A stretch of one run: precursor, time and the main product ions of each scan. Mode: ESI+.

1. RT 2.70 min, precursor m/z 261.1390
+++ [above 30% of base peak]: 95.091,99.079,129.053,140.112,144.081,163.027,177.076,186.934,188.041,188.974,195.988,196.012,202.100,215.127,220.952,223.194,224.097,234.036,238.947,239.022,256.127,257.002.

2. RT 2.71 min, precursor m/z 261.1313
+++ [above 30% of base peak]: 261.130. ++ [5-30%]: 90.978,96.078,119.058,190.132,194.970,203.119,205.195,212.950,218.144,239.939,248.914,251.055. + [below 5%]: 189.116,194.944,216.906,255.128.

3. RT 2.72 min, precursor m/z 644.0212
+++ [above 30% of base peak]: 641.007. ++ [5-30%]: 176.153,190.968,224.981,228.998,259.011,299.086,305.102,311.949,349.088,384.999,391.418,417.962,420.895,423.985,435.983,441.049,460.122,468.715,492.156,512.559,518.021,533.447,538.849,547.773,579.031,582.016,589.050,599.961,602.048,602.211,603.049,605.078,621.954,641.500,642.016.

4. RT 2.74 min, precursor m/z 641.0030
+++ [above 30% of base peak]: 540.010,555.026,582.047,601.903,602.027,603.040,640.999. ++ [5-30%]: 197.049,208.924,222.915,228.912,229.008,242.931,243.053,268.923,291.114,339.025,351.991,353.964,371.961,389.118,422.216,434.994,469.181,493.132,542.022,547.955,551.945,559.898,584.917,599.257,601.981,602.981,603.288,607.253,622.022.

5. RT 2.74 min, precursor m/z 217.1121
+++ [above 30% of base peak]: 126.044,154.889,165.004,175.103,189.114,193.952,195.945,212.994.

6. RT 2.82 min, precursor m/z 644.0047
+++ [above 30% of base peak]: 644.010. ++ [5-30%]: 319.700,338.653,351.984,356.968,456.006,587.897,602.022,603.029,637.960,641.004,641.264,641.503. + [below 5%]: 170.968,201.071,235.081,237.032,238.002,248.984,255.070,263.725,288.910,294.022,306.849,356.904,393.969,431.898,432.986,444.962,454.012,458.883,483.150,522.822,532.938,545.590,623.685.

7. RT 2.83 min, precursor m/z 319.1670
+++ [above 30% of base peak]: 319.165. ++ [5-30%]: 95.083,107.061,151.933,157.083,158.115,177.099,191.088,193.010,194.956,227.938,237.109,243.097,250.024,259.116,261.108,274.016,278.139,285.101,291.973,297.967,299.112,301.069,302.890,317.158.

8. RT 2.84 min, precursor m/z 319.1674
+++ [above 30% of base peak]: 319.169. ++ [5-30%]: 101.061,123.046,163.028,179.000,181.067,194.090,199.008,213.115,217.075,227.144,229.085,237.112,239.025,249.121,250.108,253.948,276.877,285.063,288.854,290.952,313.202,317.203,317.234. + [below 5%]: 206.090,222.909.

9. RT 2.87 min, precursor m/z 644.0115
+++ [above 30% of base peak]: 641.009,644.011. ++ [5-30%]: 207.033,290.122,527.048,602.011,641.505. + [below 5%]: 112.046,162.921,195.992,229.056,267.975,305.038,335.971,363.900,429.921,434.894,452.984,476.379,499.959,505.202,518.989,519.336,519.979,524.229,528.921,539.009,554.567,572.990,580.353,583.739,584.910,603.027,623.143,641.220,642.503.

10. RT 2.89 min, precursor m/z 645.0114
+++ [above 30% of base peak]: 192.889,200.919,331.094,337.880,395.974,397.447,417.032,421.199,602.000,641.511,645.014. ++ [5-30%]: 191.073,331.821,378.815,381.124,451.084,473.389,480.086,487.107,492.121,492.878,506.939,521.181,588.249,623.949,641.988.

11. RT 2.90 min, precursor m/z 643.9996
+++ [above 30% of base peak]: 288.924,288.945,312.865,354.165,363.678,374.737,376.961,388.408,390.842,408.983,413.991,416.953,444.970,456.007,497.992,520.753,542.005,573.939,602.020,603.032,603.825,640.949,641.005,642.021. ++ [5-30%]: 245.202,262.971,338.959,361.000,397.965,416.842,456.989,470.855,540.001,545.839,562.020,603.689.

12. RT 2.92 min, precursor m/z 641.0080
+++ [above 30% of base peak]: 602.020. ++ [5-30%]: 179.070,207.108,223.050,231.950,242.142,252.041,254.875,316.939,331.951,333.930,344.858,353.977,392.145,393.958,395.818,406.947,417.898,436.989,459.146,468.371,480.194,493.122,499.172,517.982,518.133,520.011,529.299,537.245,550.836,558.875,570.460,573.136,577.957,599.878,603.030.

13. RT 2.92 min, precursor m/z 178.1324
+++ [above 30% of base peak]: 91.055,114.974,116.068,116.945,119.048,121.001,150.971,151.107,160.040,168.983,169.051,169.108.

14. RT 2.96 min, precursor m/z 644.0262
+++ [above 30% of base peak]: 289.981,509.943,602.014,641.003. ++ [5-30%]: 159.062,222.067,243.936,269.938,275.010,277.104,305.074,318.957,334.974,341.007,415.209,418.933,435.981,440.828,453.989,462.068,476.020,479.040,479.861,494.827,528.615,531.029,536.934,556.949,566.853,567.613,567.960,570.908,571.855,602.378,637.906,641.514.

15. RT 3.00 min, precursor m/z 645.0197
+++ [above 30% of base peak]: 151.112,171.074,218.080,289.947,316.010,318.842,335.205,339.003,365.943,394.843,395.876,454.897,457.002,536.932,543.056,558.612,583.160,602.014,607.031,641.508,641.997.

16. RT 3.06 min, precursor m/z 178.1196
+++ [above 30% of base peak]: 119.048,178.122. ++ [5-30%]: 125.965,131.001,147.001,148.973,149.007,155.969,165.974. + [below 5%]: 100.953.

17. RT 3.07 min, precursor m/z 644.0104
+++ [above 30% of base peak]: 602.021,644.013. ++ [5-30%]: 174.986,194.946,266.891,283.066,285.922,289.944,305.063,311.962,333.130,350.953,354.108,365.066,384.464,387.007,415.966,422.985,457.972,472.154,478.521,482.995,484.999,514.531,519.340,520.998,533.600,562.950,563.138,578.947,604.084,640.302,641.000,641.446,641.510,642.027.

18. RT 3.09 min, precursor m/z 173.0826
+++ [above 30% of base peak]: 173.079. ++ [5-30%]: 84.960,117.071,130.061,149.941,150.016,162.006,167.948,170.059. + [below 5%]: 123.021,131.068,153.948,154.980.

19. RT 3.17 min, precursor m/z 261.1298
+++ [above 30% of base peak]: 261.129. ++ [5-30%]: 80.943,137.041,147.042,183.135,190.069,194.982,203.067,207.100,221.076,245.022,256.119.

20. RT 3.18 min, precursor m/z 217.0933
+++ [above 30% of base peak]: 77.009,100.075,137.963,148.992,151.937,166.864,169.952,172.117,189.782,191.105.

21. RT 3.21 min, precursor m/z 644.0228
+++ [above 30% of base peak]: 145.987,157.101,179.120,198.949,220.901,246.922,262.165,278.007,286.014,288.924,293.018,304.931,327.955,328.931,346.984,455.979,457.223,479.149,486.996,499.742,509.076,511.079,540.002,549.351,552.809,583.024,602.030,603.293,606.867,622.019,640.998,641.303. ++ [5-30%]: 170.915,191.959,306.855,601.013.

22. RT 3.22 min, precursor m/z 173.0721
+++ [above 30% of base peak]: 173.076. ++ [5-30%]: 89.057,127.013,148.978,149.938,149.984,150.014,150.962,159.073. + [below 5%]: 117.976,131.998,139.977,155.975.

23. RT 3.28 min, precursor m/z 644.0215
+++ [above 30% of base peak]: 644.014. ++ [5-30%]: 177.975,205.048,219.969,245.924,289.985,291.876,309.127,357.722,380.425,401.195,412.831,434.017,435.936,447.203,452.104,535.148,540.952,541.899,554.716,562.765,582.007,597.920,600.151,602.014,603.007,612.938,622.008,627.881,637.959,642.005.

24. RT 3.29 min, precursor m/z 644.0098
+++ [above 30% of base peak]: 644.014. ++ [5-30%]: 186.914,212.915,274.936,277.004,311.027,323.943,382.915,394.960,449.965,475.544,485.054,522.998,541.020,559.884,571.928,578.855,596.984,602.001,602.044,604.483,641.003. + [below 5%]: 129.103,140.021,248.948,542.007,543.000,582.021,584.982,596.757,601.958,603.020,606.002,620.035,640.959,641.520.

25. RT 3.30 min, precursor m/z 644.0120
+++ [above 30% of base peak]: 644.006. ++ [5-30%]: 167.983,213.998,218.907,224.079,242.971,250.913,266.989,288.933,303.066,332.936,339.219,380.947,468.472,471.796,518.000,527.120,541.915,591.564,602.022,605.919,613.977,622.041,623.881,641.004,641.505. + [below 5%]: 204.069,248.039,298.026,355.838,371.964,386.197,474.957,607.659,612.851,641.108.

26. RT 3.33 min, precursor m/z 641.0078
+++ [above 30% of base peak]: 209.046,244.928,254.923,280.161,353.958,360.019,366.963,452.151,495.984,533.896,543.264,560.344,606.094,622.012,639.357,641.003. ++ [5-30%]: 170.959,242.952,255.158,315.151,343.971,377.121,380.064,449.197,455.557,534.206,562.006,583.009,592.142,593.951,598.255,600.366,603.108,611.493.

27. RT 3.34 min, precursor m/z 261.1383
+++ [above 30% of base peak]: 102.092,139.964,170.978,180.986,181.120,200.017,215.020,224.950,243.005,243.128.

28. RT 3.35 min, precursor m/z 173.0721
+++ [above 30% of base peak]: 120.976,131.949,132.003,150.015,155.977,156.975,163.001,166.945,171.056. ++ [5-30%]: 88.012,149.936,154.968.

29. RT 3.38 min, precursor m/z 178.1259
+++ [above 30% of base peak]: 119.048,120.054,140.950,148.935,149.198,155.973,157.012,158.955,160.087,165.056.

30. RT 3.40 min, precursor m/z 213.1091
+++ [above 30% of base peak]: 213.109. ++ [5-30%]: 83.021,89.059,95.016,99.041,132.031,140.001,142.968,144.001,149.944,159.017,162.002,172.967,178.948,179.090,195.125,204.940,206.989,211.043.

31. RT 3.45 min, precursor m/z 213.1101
+++ [above 30% of base peak]: 213.110. ++ [5-30%]: 89.061,102.969,126.971,179.100,195.127. + [below 5%]: 111.116,125.983,136.973,155.961,162.007,163.027,172.955,203.962.

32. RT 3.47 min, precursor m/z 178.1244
+++ [above 30% of base peak]: 178.123. ++ [5-30%]: 91.056,105.935,116.002,119.049,126.034,155.971,162.973. + [below 5%]: 83.083,116.071,175.031,176.106.

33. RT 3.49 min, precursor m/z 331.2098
+++ [above 30% of base peak]: 331.209. ++ [5-30%]: 210.963,228.980,307.213,329.191. + [below 5%]: 138.980,145.024,149.062,150.131,150.869,152.882,159.007,173.094,189.064,225.941,234.003,240.995,245.954,280.005,306.094,315.885,322.164.

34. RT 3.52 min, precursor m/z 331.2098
+++ [above 30% of base peak]: 331.210. ++ [5-30%]: 329.195. + [below 5%]: 105.070,116.006,149.079,159.103,169.013,172.015,173.078,194.165,239.114,243.105,262.177,267.099,270.013,284.935,287.789,290.886,294.007,295.170,301.144,307.209,308.073,308.160,308.903,329.144.

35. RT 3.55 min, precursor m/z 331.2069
+++ [above 30% of base peak]: 331.209. ++ [5-30%]: 329.194. + [below 5%]: 99.117,109.099,112.923,125.036,139.028,140.065,144.084,149.023,151.096,162.096,171.014,177.021,207.122,216.963,241.089,247.078,248.121,274.219,279.205,283.106,289.093,296.905,302.946,303.133,309.041,310.891,320.030,320.155.

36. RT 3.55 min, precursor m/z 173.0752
+++ [above 30% of base peak]: 173.078. ++ [5-30%]: 112.944,125.049,132.003,137.965,138.046,142.971,149.984,150.013.

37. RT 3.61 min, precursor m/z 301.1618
+++ [above 30% of base peak]: 301.158. ++ [5-30%]: 115.007,123.092,132.103,133.014,149.134,153.076,176.943,179.181,183.004,194.938,207.139,210.953,212.930,216.977,222.031,229.000,235.080,236.166,243.039,247.986,248.878,255.963,263.234,270.088,279.033,279.083,283.146,283.268,284.134,284.180,294.984,296.084,299.181,299.245. + [below 5%]: 196.952.

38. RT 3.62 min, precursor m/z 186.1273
+++ [above 30% of base peak]: 163.114,181.124,186.130. ++ [5-30%]: 84.081,105.936,107.052,111.052,117.978,119.947,121.065,139.976,145.105,154.131,163.946,171.972,179.979,180.923,182.015. + [below 5%]: 75.028,79.020,102.969,116.000,128.944,146.101,153.092,161.092,164.115,181.847.

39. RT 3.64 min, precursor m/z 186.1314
+++ [above 30% of base peak]: 163.115,181.124. ++ [5-30%]: 75.026,79.018,84.961,89.041,93.037,95.020,113.028,121.028,127.094,128.946,135.086,145.105,162.004,163.016,163.942,163.961,164.118,165.120,177.017,186.129. + [below 5%]: 83.048,84.079,181.949.

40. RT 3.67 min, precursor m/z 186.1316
+++ [above 30% of base peak]: 163.113,181.126. ++ [5-30%]: 77.007,127.095,134.070,145.105,162.008,163.944,164.119,165.049,181.954,182.122,186.129. + [below 5%]: 75.026,89.041,99.065,114.975,115.965,117.930,121.135,135.083,140.144,146.107,149.130,159.005,166.970,169.055,169.976.

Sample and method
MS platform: maXis
Study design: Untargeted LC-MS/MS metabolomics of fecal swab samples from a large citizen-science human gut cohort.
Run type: blank
Data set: AmericanGut3K dataset
